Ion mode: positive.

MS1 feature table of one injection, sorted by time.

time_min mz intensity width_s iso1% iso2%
7.06 530.378 1.6e4 3 - -
7.06 184.073 7.9e3 4 - -
7.06 627.470 6.4e3 1 - -
7.06 805.024 4.4e3 3 94 -
7.06 808.025 2.6e3 2 64 -
7.06 794.986 2.1e3 2 108 -
7.06 510.768 2.0e3 3 - -
7.06 314.029 2.0e3 3 - -
7.06 323.638 1.6e4 4 29 -
7.06 625.312 1.3e4 3 - -
7.06 614.336 1.0e4 3 32 -
7.06 592.346 1.0e4 3 37 17
7.06 626.302 8.4e3 3 24 -
7.06 552.331 8.1e3 3 46 -
7.06 294.187 7.6e3 3 46 -
7.06 554.333 7.5e3 3 61 -
7.06 332.627 7.2e3 4 31 -
7.06 535.356 6.4e3 3 92 -
7.06 370.365 6.4e3 4 23 -
7.06 311.163 5.7e3 3 40 -
7.06 630.306 5.7e3 3 - -
7.06 303.192 5.6e3 3 49 -
7.06 273.674 4.1e3 1 - -
7.06 283.175 3.9e3 4 - -
7.06 333.624 3.2e3 3 34 -
7.06 312.160 3.2e3 4 28 -
7.06 619.295 2.8e3 3 38 -
7.06 299.655 2.5e3 4 - -
7.06 375.214 2.4e3 2 53 -
7.06 580.288 2.3e3 4 - -
7.06 272.656 2.3e3 3 - -
7.06 571.306 2.3e3 3 59 -
7.06 632.942 2.0e3 4 85 -
7.07 315.650 5.8e3 4 45 -
7.07 553.325 3.5e3 3 56 -
7.07 585.829 2.8e3 3 47 -
7.07 333.127 2.3e3 4 - -
7.07 332.133 2.2e3 3 - -
7.07 693.292 2.2e3 4 - -
7.07 735.415 9.4e3 3 42 -
7.07 643.287 2.0e3 4 - -
7.08 221.117 3.7e3 2 - -
7.08 600.405 3.0e3 2 - -
7.08 91.008 2.0e3 23 - -
7.08 376.320 2.1e3 4 - -
7.09 229.142 3.3e3 6 - -
7.09 417.251 2.9e3 3 - -
7.09 400.272 2.8e3 3 - -
7.09 186.127 2.8e3 3 - -
7.10 126.989 2.2e3 22 - -
7.10 442.390 5.4e3 2 - -
7.10 273.914 3.4e3 14 - -
7.10 472.366 3.0e3 6 - -
7.10 398.763 2.5e3 6 - -
7.11 184.002 4.4e3 9 - -
7.11 239.966 3.8e3 4 - -
7.11 429.317 2.1e3 2 - -
7.11 516.384 2.1e3 18 - -
7.11 399.323 7.4e3 3 - -
7.11 232.890 2.7e3 17 - -
7.11 372.272 2.6e3 23 - -
7.11 272.933 2.5e3 7 - -
7.11 169.047 2.1e3 23 - -
7.11 396.383 2.0e3 3 - -
7.11 195.992 2.0e3 45 - -
7.12 225.911 5.4e3 67 - -
7.12 437.190 3.4e3 8 - -
7.12 280.263 2.6e3 3 - -
7.12 282.903 2.2e3 9 - -
7.13 125.086 4.8e3 32 - -
7.13 229.139 3.8e3 2 - -
7.13 297.240 3.8e3 4 - -
7.13 273.646 3.2e3 3 - -
7.13 530.321 6.4e3 3 28 -
7.13 367.318 2.5e3 4 - -
7.13 124.958 2.5e3 77 - -
7.13 359.241 2.3e3 42 - -
7.13 490.338 2.0e3 3 - -
7.14 504.227 4.6e3 2 38 -
7.14 368.195 3.1e3 3 - -
7.14 571.186 2.4e3 3 - -
7.14 213.129 2.4e3 3 - -
7.15 367.197 1.4e4 3 19 -
7.15 385.253 1.1e4 2 55 -
7.15 425.477 8.3e3 2 - -
7.15 481.203 4.4e3 4 32 -
7.15 471.256 4.4e3 1 - -
7.15 422.257 3.2e3 2 61 -
7.15 459.204 3.1e3 3 - -
7.15 400.304 2.5e3 4 - -
7.15 555.216 2.2e3 3 - -
7.15 495.808 2.1e3 3 - -
7.15 351.250 1.4e4 3 17 -
7.15 219.210 1.2e4 3 - -
7.15 294.670 1.1e4 4 31 -
7.15 397.242 7.9e3 3 33 -
7.15 334.204 6.9e3 3 - -
7.15 204.624 5.1e3 3 28 -
7.15 497.172 4.9e3 3 - -
7.15 193.116 4.8e3 4 26 -
7.15 238.222 4.2e3 3 - -
7.15 255.232 3.9e3 3 - -
7.15 634.337 3.6e3 3 37 -
7.15 458.802 2.9e3 3 - -
7.15 176.123 2.4e3 3 - -
7.15 515.145 2.4e3 3 - -
7.15 435.197 2.3e3 3 - -
7.15 513.149 2.3e3 4 - -
7.15 535.395 2.2e3 4 62 -
7.16 348.244 8.2e3 2 46 -
7.16 430.209 7.0e3 3 19 -
7.16 450.317 5.0e3 2 29 -
7.16 344.261 3.0e3 5 - -
7.17 255.945 3.9e3 11 - -
7.18 379.282 8.5e3 3 23 -
7.18 209.119 3.4e3 3 - -
7.18 229.142 3.6e3 2 - -
7.19 400.272 3.3e3 3 - -
7.19 538.343 2.7e3 12 - -
7.19 504.346 2.9e3 3 - -
7.19 485.114 2.7e3 3 - -
7.20 564.261 3.7e3 8 - -
7.20 606.553 2.0e3 34 - -
7.20 282.635 3.5e3 8 - -
7.21 381.296 6.9e3 5 21 -
7.21 548.296 6.8e3 10 24 -
7.21 471.134 4.7e3 3 - -
7.21 267.210 3.7e3 3 - -
7.21 383.278 2.9e3 18 - -
7.21 247.167 2.5e3 15 - -
7.21 285.221 1.1e4 3 18 -
7.21 325.200 9.4e3 3 36 26
7.21 347.195 6.7e3 3 19 -
7.21 409.163 6.5e3 3 - -
7.22 354.286 3.4e3 10 - -
7.22 751.393 1.2e4 3 39 17
7.22 300.289 5.1e3 3 - -
7.22 727.564 3.5e3 6 27 -
7.22 280.095 2.4e3 4 - -
7.22 261.646 2.1e3 4 - -
7.23 294.315 1.0e4 3 20 -
7.23 522.248 8.5e3 3 30 36
7.23 461.233 8.4e3 3 23 -
7.23 466.719 6.1e3 2 - -
7.23 445.268 5.4e3 3 26 -
7.23 343.286 5.2e3 29 - -
7.23 377.265 5.2e3 3 28 -
7.23 353.265 4.4e3 3 - -
7.23 354.282 3.7e3 6 - -
7.23 312.327 3.3e3 3 - -
7.23 832.572 3.0e3 3 - -
7.23 429.780 3.0e3 3 52 -
7.23 197.619 2.6e3 2 - -
7.23 448.317 2.6e3 2 - -
7.23 259.170 2.4e3 2 - -
7.23 604.431 2.1e3 14 - -
7.23 242.282 2.0e3 4 - -
7.24 263.237 1.4e4 3 19 -
7.24 439.236 1.0e4 3 19 -
7.24 355.283 9.5e3 3 - -
7.24 484.251 4.1e3 3 - -
7.24 485.303 3.4e3 2 56 -
7.24 502.260 2.9e3 3 - -
7.24 423.258 2.7e3 3 - -
7.24 189.130 2.6e3 2 - -
7.24 392.289 2.3e3 3 - -
7.24 440.245 2.3e3 2 - -
7.24 206.106 2.0e3 3 - -
7.24 245.227 7.2e3 3 - -
7.24 534.302 3.0e3 3 42 -
7.24 572.261 2.6e3 3 - -
7.24 295.316 2.3e3 3 - -
7.25 530.358 1.0e4 7 25 -
7.25 733.400 6.0e3 3 44 -
7.25 273.663 4.2e3 5 - -
7.25 441.779 3.4e3 3 49 -
7.25 447.263 3.3e3 2 - -
7.25 274.673 3.2e3 4 - -
7.25 201.130 3.0e3 3 25 -
7.25 398.760 2.7e3 13 - -
7.25 435.200 2.2e3 3 - -
7.26 463.237 1.8e4 3 25 -
7.26 287.236 1.3e4 3 - -
7.26 343.195 8.9e3 2 20 -
7.26 417.233 3.8e3 3 22 -
7.26 480.224 3.3e3 3 26 -
7.26 398.257 2.4e3 2 - -
7.26 269.227 4.3e3 3 22 -
7.26 435.205 2.4e3 3 - -
7.26 560.409 2.2e3 13 - -
7.27 388.391 5.6e3 3 - -
7.27 445.122 3.1e3 3 48 -
7.27 197.172 1.3e4 297 - -
7.27 374.303 3.7e3 4 - -
7.27 282.277 2.6e3 2 - -
7.27 239.969 2.5e3 6 - -
7.27 166.104 2.3e3 16 - -
7.27 163.098 2.3e3 30 - -
7.28 145.954 2.7e3 30 - -
7.28 299.255 2.3e3 2 - -
